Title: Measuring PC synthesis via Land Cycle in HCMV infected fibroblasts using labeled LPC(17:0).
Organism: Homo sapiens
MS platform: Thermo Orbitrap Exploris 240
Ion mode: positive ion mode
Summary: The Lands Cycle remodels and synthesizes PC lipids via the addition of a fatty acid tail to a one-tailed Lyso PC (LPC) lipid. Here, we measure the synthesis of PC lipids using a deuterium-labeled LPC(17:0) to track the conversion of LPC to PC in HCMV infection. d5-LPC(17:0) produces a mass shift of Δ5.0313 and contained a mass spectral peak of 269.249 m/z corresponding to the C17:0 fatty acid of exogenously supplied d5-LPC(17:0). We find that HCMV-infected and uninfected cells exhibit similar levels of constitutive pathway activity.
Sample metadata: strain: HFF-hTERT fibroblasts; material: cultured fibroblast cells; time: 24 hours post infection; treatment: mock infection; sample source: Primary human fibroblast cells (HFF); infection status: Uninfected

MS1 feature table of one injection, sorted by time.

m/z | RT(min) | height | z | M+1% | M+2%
286.3015 | 21.31 | 7.6e4 | - | - | -
751.5611 | 21.35 | 7.7e4 | - | - | -
904.8305 | 21.36 | 5.1e4 | - | - | -
978.8472 | 21.39 | 5.0e4 | - | - | -
465.2676 | 21.43 | 5.3e4 | - | - | -
507.3655 | 21.49 | 9.9e4 | - | - | -
904.8311 | 21.50 | 6.8e4 | - | - | -
228.2322 | 21.50 | 5.5e4 | - | - | -
908.7742 | 21.50 | 5.4e4 | - | - | -
988.9241 | 21.50 | 5.3e4 | - | - | -
878.7276 | 21.50 | 4.9e4 | - | - | -
302.3053 | 21.52 | 7.2e4 | - | - | -
962.9083 | 21.53 | 5.2e4 | 1 | 91 | -
474.0711 | 21.58 | 1.5e5 | - | - | -
447.3468 | 21.69 | 5.4e4 | - | - | -
513.8425 | 21.71 | 1.3e5 | - | - | -
521.7724 | 21.71 | 4.9e4 | - | - | -
904.8319 | 21.76 | 5.7e4 | - | - | -
426.3425 | 21.76 | 5.4e4 | - | - | -
757.3550 | 21.76 | 4.8e4 | - | - | -
435.3217 | 21.80 | 1.0e5 | - | - | -
585.4837 | 21.80 | 6.7e4 | 1 | 48 | -
613.5147 | 21.80 | 6.3e4 | - | - | -
876.5303 | 21.82 | 6.8e4 | - | - | -
310.0085 | 21.82 | 6.1e4 | - | - | -
476.3066 | 21.82 | 5.6e4 | - | - | -
306.2766 | 21.83 | 1.6e5 | - | - | -
295.9565 | 21.83 | 1.6e5 | - | - | -
564.3589 | 21.83 | 1.4e5 | 1 | 33 | -
565.3532 | 21.83 | 8.9e4 | 2 | 52 | -
520.3329 | 21.83 | 7.9e4 | - | - | -
446.2901 | 21.83 | 7.5e4 | - | - | -
543.3403 | 21.83 | 6.0e4 | - | - | -
920.5561 | 21.83 | 5.4e4 | 1 | 69 | -
364.1600 | 21.83 | 5.3e4 | - | - | -
608.3852 | 21.84 | 1.2e5 | 1 | 25 | -
675.5080 | 21.84 | 5.0e4 | - | - | -
923.7456 | 21.84 | 4.9e4 | 1 | 55 | -
445.2334 | 21.86 | 2.2e5 | 1 | 26 | -
616.4627 | 21.86 | 2.1e5 | - | - | -
579.4022 | 21.86 | 2.1e5 | 1 | 39 | -
397.1413 | 21.86 | 1.5e5 | 1 | 21 | -
635.4647 | 21.86 | 1.5e5 | 1 | 30 | -
558.4210 | 21.86 | 1.2e5 | 1 | 29 | -
652.4113 | 21.86 | 9.6e4 | - | - | -
505.1989 | 21.86 | 8.7e4 | - | - | -
587.3664 | 21.86 | 7.8e4 | 2 | 65 | -
964.5828 | 21.86 | 7.3e4 | - | - | -
690.4992 | 21.86 | 6.1e4 | - | - | -
748.5410 | 21.86 | 5.6e4 | - | - | -
661.4106 | 21.86 | 4.9e4 | - | - | -
258.2701 | 21.86 | 4.8e4 | - | - | -
526.4312 | 21.86 | 4.8e4 | - | - | -
609.3794 | 21.87 | 8.5e4 | - | - | -
696.4373 | 21.87 | 6.2e4 | - | - | -
457.1988 | 21.87 | 6.0e4 | - | - | -
663.4958 | 21.87 | 5.4e4 | 1 | 63 | -
607.4336 | 21.89 | 1.7e5 | 1 | 40 | -
551.3710 | 21.89 | 1.1e5 | 1 | 40 | -
439.1882 | 21.89 | 9.5e4 | - | - | -
425.1361 | 21.89 | 6.8e4 | - | - | -
740.4638 | 21.89 | 5.2e4 | - | - | -
447.9040 | 21.90 | 6.9e4 | - | - | -
420.8851 | 21.90 | 6.6e4 | - | - | -
278.2453 | 21.91 | 2.2e5 | 1 | 20 | -
497.3818 | 21.91 | 9.4e4 | - | - | -
609.8811 | 21.91 | 6.4e4 | - | - | -
487.1882 | 21.91 | 5.8e4 | - | - | -
472.9020 | 21.91 | 5.7e4 | - | - | -
608.8770 | 21.93 | 6.3e4 | - | - | -
579.3616 | 21.93 | 5.2e4 | 2 | 58 | -
226.9515 | 21.94 | 3.1e5 | - | - | -
429.2402 | 21.94 | 1.4e5 | - | - | -
634.8761 | 21.94 | 1.4e5 | - | - | -
488.8723 | 21.94 | 5.5e4 | - | - | -
828.8091 | 21.94 | 5.2e4 | - | - | -
540.8895 | 21.94 | 5.0e4 | - | - | -
566.8888 | 21.95 | 1.7e5 | - | - | -
838.8375 | 21.95 | 1.4e5 | - | - | -
498.9014 | 21.97 | 1.9e5 | - | - | -
702.8633 | 21.97 | 1.7e5 | - | - | -
770.8506 | 21.97 | 1.4e5 | 1 | 18 | -
692.8347 | 21.97 | 7.0e4 | - | - | -
760.8220 | 21.97 | 6.9e4 | - | - | -
906.8248 | 21.97 | 5.6e4 | - | - | -
624.8474 | 21.97 | 5.0e4 | - | - | -
556.8597 | 21.97 | 4.8e4 | - | - | -
430.9139 | 21.98 | 3.1e5 | 1 | 9 | -
288.9219 | 21.98 | 1.1e5 | - | - | -
362.9263 | 21.98 | 1.1e5 | - | - | -
242.9254 | 21.98 | 5.1e4 | - | - | -
379.1307 | 22.01 | 2.0e5 | 1 | 24 | -
209.1172 | 22.13 | 2.0e5 | - | - | -
209.1172 | 22.43 | 1.4e5 | - | - | -
521.7728 | 22.48 | 1.9e5 | - | - | -
513.8430 | 22.58 | 2.6e5 | - | - | -
209.1172 | 22.94 | 9.3e4 | - | - | -
282.9049 | 23.39 | 6.3e4 | - | - | -
288.9219 | 23.46 | 1.2e5 | - | - | -
214.9176 | 23.54 | 7.9e4 | - | - | -
350.8924 | 23.63 | 7.3e4 | - | - | -
288.9219 | 24.18 | 1.1e5 | - | - | -
235.1692 | 25.12 | 1.3e5 | - | - | -
295.1902 | 26.46 | 6.0e4 | - | - | -
436.2693 | 26.48 | 3.3e5 | - | - | -
274.2740 | 26.48 | 1.6e5 | 1 | 20 | -
221.1172 | 26.48 | 1.1e5 | - | - | -
484.2691 | 26.49 | 2.7e5 | - | - | -
464.2642 | 26.51 | 7.2e4 | - | - | -
602.4471 | 26.51 | 5.8e4 | - | - | -
302.3052 | 26.52 | 6.6e4 | - | - | -
357.1471 | 26.53 | 5.5e4 | - | - | -
725.3653 | 26.55 | 6.4e4 | 1 | 49 | -
277.1797 | 26.56 | 9.2e4 | - | - | -
448.2693 | 26.56 | 7.2e4 | - | - | -
453.2247 | 26.57 | 8.2e4 | - | - | -
276.1957 | 26.57 | 6.2e4 | - | - | -
660.3528 | 26.57 | 5.8e4 | 1 | 50 | -
223.0636 | 26.57 | 5.5e4 | - | - | -
646.4732 | 26.57 | 5.1e4 | - | - | -
358.2012 | 26.59 | 6.0e5 | - | - | -
209.1172 | 26.59 | 3.0e5 | - | - | -
423.2142 | 26.59 | 2.5e5 | - | - | -
251.1641 | 26.59 | 1.0e5 | - | - | -
704.5148 | 26.59 | 8.8e4 | 1 | 33 | -
562.4100 | 26.59 | 8.7e4 | - | - | -
527.3195 | 26.59 | 6.7e4 | - | - | -
892.5400 | 26.59 | 6.4e4 | - | - | -
848.5139 | 26.59 | 6.0e4 | - | - | -
936.5658 | 26.59 | 5.6e4 | 1 | 42 | -
461.2897 | 26.59 | 5.1e4 | - | - | -
431.2427 | 26.59 | 4.9e4 | - | - | -
980.5930 | 26.59 | 4.9e4 | 1 | 53 | -
418.2587 | 26.60 | 3.6e5 | - | - | -
502.3525 | 26.60 | 1.1e5 | - | - | -
720.4097 | 26.60 | 8.3e4 | - | - | -
371.1627 | 26.60 | 8.1e4 | - | - | -
514.3948 | 26.60 | 7.6e4 | - | - | -
309.2060 | 26.60 | 6.9e4 | - | - | -
558.4209 | 26.60 | 6.2e4 | - | - | -
529.4138 | 26.60 | 6.1e4 | - | - | -
660.4889 | 26.62 | 1.3e5 | 1 | 39 | -
327.0779 | 26.62 | 6.0e4 | - | - | -
478.3162 | 26.63 | 3.5e5 | 1 | 31 | 5
483.2715 | 26.63 | 2.1e5 | - | - | -
616.4627 | 26.63 | 1.7e5 | 1 | 30 | -
471.2140 | 26.63 | 1.4e5 | 1 | 44 | -
718.5304 | 26.63 | 7.8e4 | 1 | 32 | -
424.2174 | 26.63 | 7.6e4 | - | - | -
804.4881 | 26.63 | 7.3e4 | - | - | -
493.2584 | 26.63 | 4.8e4 | - | - | -
466.2586 | 26.64 | 2.3e5 | 1 | 34 | -
528.4104 | 26.64 | 1.9e5 | - | - | -
419.2620 | 26.64 | 9.8e4 | - | - | -
550.3526 | 26.64 | 9.2e4 | - | - | -
299.0616 | 26.64 | 7.6e4 | - | - | -
396.3319 | 26.64 | 7.5e4 | - | - | -
573.3581 | 26.64 | 5.0e4 | - | - | -
760.4620 | 26.64 | 4.8e4 | 1 | 77 | -
572.4365 | 26.66 | 1.9e5 | 1 | 30 | -
399.2506 | 26.66 | 1.3e5 | 1 | 21 | -
600.4678 | 26.66 | 7.0e4 | - | - | -
579.2715 | 26.66 | 5.3e4 | - | - | -
678.4779 | 26.66 | 5.0e4 | - | - | -
526.3161 | 26.67 | 2.3e5 | - | - | -
484.3842 | 26.67 | 1.1e5 | - | - | -
531.2716 | 26.67 | 1.1e5 | - | - | -
707.3547 | 26.67 | 7.0e4 | 1 | 36 | -
610.4097 | 26.67 | 5.7e4 | - | - | -
617.3843 | 26.67 | 5.5e4 | 2 | 77 | -
630.4782 | 26.68 | 1.4e5 | 1 | 49 | -
674.5042 | 26.68 | 1.3e5 | 1 | 36 | -
702.3994 | 26.68 | 1.2e5 | - | - | -
440.3580 | 26.68 | 8.9e4 | - | - | -
952.5764 | 26.68 | 6.2e4 | - | - | -
595.3714 | 26.68 | 5.3e4 | - | - | -
996.6030 | 26.68 | 5.0e4 | - | - | -
498.3999 | 26.70 | 1.6e5 | 1 | 28 | -
574.3161 | 26.70 | 8.8e4 | 1 | 50 | -
385.1784 | 26.70 | 5.5e4 | - | - | -
542.4261 | 26.71 | 1.8e5 | - | - | -
586.4522 | 26.71 | 1.8e5 | 1 | 32 | -
642.3421 | 26.71 | 1.5e5 | 1 | 37 | -
634.4519 | 26.71 | 6.4e4 | - | - | -
702.5355 | 26.71 | 6.3e4 | - | - | -
335.2791 | 26.71 | 6.2e4 | - | - | -
330.3365 | 26.71 | 6.0e4 | - | - | -
658.5095 | 26.73 | 1.1e5 | - | - | -
414.2638 | 26.73 | 1.0e5 | - | - | -
512.4155 | 26.73 | 8.8e4 | - | - | -
258.2700 | 26.73 | 8.7e4 | - | - | -
762.4564 | 26.73 | 8.5e4 | 1 | 52 | -
644.4938 | 26.73 | 6.1e4 | 1 | 40 | -
703.4028 | 26.73 | 6.0e4 | - | - | -
590.4261 | 26.73 | 5.6e4 | - | - | -
767.4118 | 26.74 | 7.4e4 | - | - | -
419.2345 | 26.74 | 5.1e4 | - | - | -
403.2326 | 26.75 | 1.2e5 | 1 | 26 | -
613.1810 | 26.75 | 5.1e4 | - | - | -
425.2146 | 26.77 | 1.2e5 | 1 | 27 | -
